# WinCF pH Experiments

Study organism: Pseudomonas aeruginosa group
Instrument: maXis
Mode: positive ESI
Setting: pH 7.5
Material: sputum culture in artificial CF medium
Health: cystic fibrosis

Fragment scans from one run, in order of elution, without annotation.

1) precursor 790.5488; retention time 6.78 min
86.0964	12
119.0219	10
120.0760	9
184.0747	100
185.0794	22
246.2409	8
249.1849	8
263.0534	10
385.1644	9
438.2726	10
499.2235	9
518.3366	9
524.3003	9
603.5643	10
605.5470	21
606.5416	9
607.5676	9
677.4272	8

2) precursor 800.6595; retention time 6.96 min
109.1057	17
184.0734	100
185.0740	45
227.2006	14
249.8948	15
264.2706	17
265.2670	21
307.0984	18
357.1451	16
370.2114	15
427.1667	19
481.2851	16
557.2181	17
565.3322	16
602.5883	20
605.5873	18
620.5961	22
719.4202	15

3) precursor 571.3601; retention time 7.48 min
53.0092	9
149.0240	100
177.1110	9
205.0867	33
260.1314	9
274.8773	8
279.1599	34
279.2082	11
290.9070	9
291.1874	16
292.2274	11
293.2071	25
294.2126	18
295.1711	14
301.1411	57
302.1472	10
365.2369	9
439.2723	9

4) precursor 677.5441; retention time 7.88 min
121.0999	16
164.9315	14
189.0159	14
282.2757	16
304.2657	41
307.2307	34
347.2526	32
349.2358	23
350.2654	100
351.2689	28
355.1381	15
363.2528	18
367.2798	14
369.1488	15
377.2711	27
379.3197	18
383.2244	14
405.2215	14

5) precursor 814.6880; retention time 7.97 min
86.0982	2
120.9401	3
125.0004	4
134.8595	3
144.0627	2
168.0656	3
183.9991	3
184.0738	100
185.0745	10
187.0776	2
194.1580	2
204.0918	3
274.0897	2
347.1850	3
445.2791	2
630.6211	3
674.6075	3
814.6923	11

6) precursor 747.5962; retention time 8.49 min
62.8939	3
104.1083	3
125.0012	4
137.1290	3
138.0524	4
184.0735	100
185.0740	10
186.0761	4
265.2524	3
339.2902	3
603.5342	6
604.5545	3
605.5510	24
606.5547	11
606.6071	3
632.6414	3
745.4835	4
747.6058	5

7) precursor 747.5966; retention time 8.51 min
86.0944	4
104.1054	2
124.9979	6
135.1189	3
184.0724	100
185.0750	9
204.0824	3
267.2744	5
308.2916	3
339.2903	3
341.3022	4
419.3020	3
421.2580	2
603.5842	3
604.5418	5
605.5480	16
606.5516	16
607.5530	3

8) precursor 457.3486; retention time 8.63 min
107.0456	9
113.0972	9
145.1028	9
147.1235	9
152.1519	10
163.0759	9
173.1287	10
184.0704	14
190.1157	11
205.1337	10
281.2151	9
289.7119	12
314.2179	9
335.2891	16
343.2267	9
361.3351	9
454.4950	9
457.3514	100

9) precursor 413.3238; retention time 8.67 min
95.0863	19
107.0495	12
107.0910	16
111.1018	14
121.1065	13
123.1141	21
125.0027	15
138.1365	13
159.0796	12
166.0874	13
184.0729	25
191.1426	13
208.1452	14
225.1020	14
264.2661	19
297.2542	15
330.2953	14
413.3257	100

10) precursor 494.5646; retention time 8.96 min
85.0990	13
117.0911	6
125.0738	6
141.0722	6
155.1057	5
161.1369	8
184.1610	6
242.2336	6
277.1856	5
282.3189	5
323.1523	6
323.1773	5
401.2934	6
442.7995	9
492.2530	8
492.5464	8
492.5721	6
494.5631	100

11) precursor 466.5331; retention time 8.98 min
48.9158	10
85.1013	8
101.0821	10
140.0681	7
149.0267	8
151.1478	12
184.0739	8
198.0829	7
231.0998	9
234.0038	8
243.2907	8
266.2711	9
267.1346	7
295.1736	7
389.3496	8
394.3429	8
418.3461	9
466.5344	100

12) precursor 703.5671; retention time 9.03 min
95.0882	5
104.1063	6
121.1020	5
184.0734	100
184.1030	8
185.0733	5
228.9686	6
279.2664	8
280.2727	5
339.2897	30
340.2986	17
365.2596	8
395.2399	5
505.3804	5
562.5231	5
566.5354	6
605.5452	11
606.5486	7
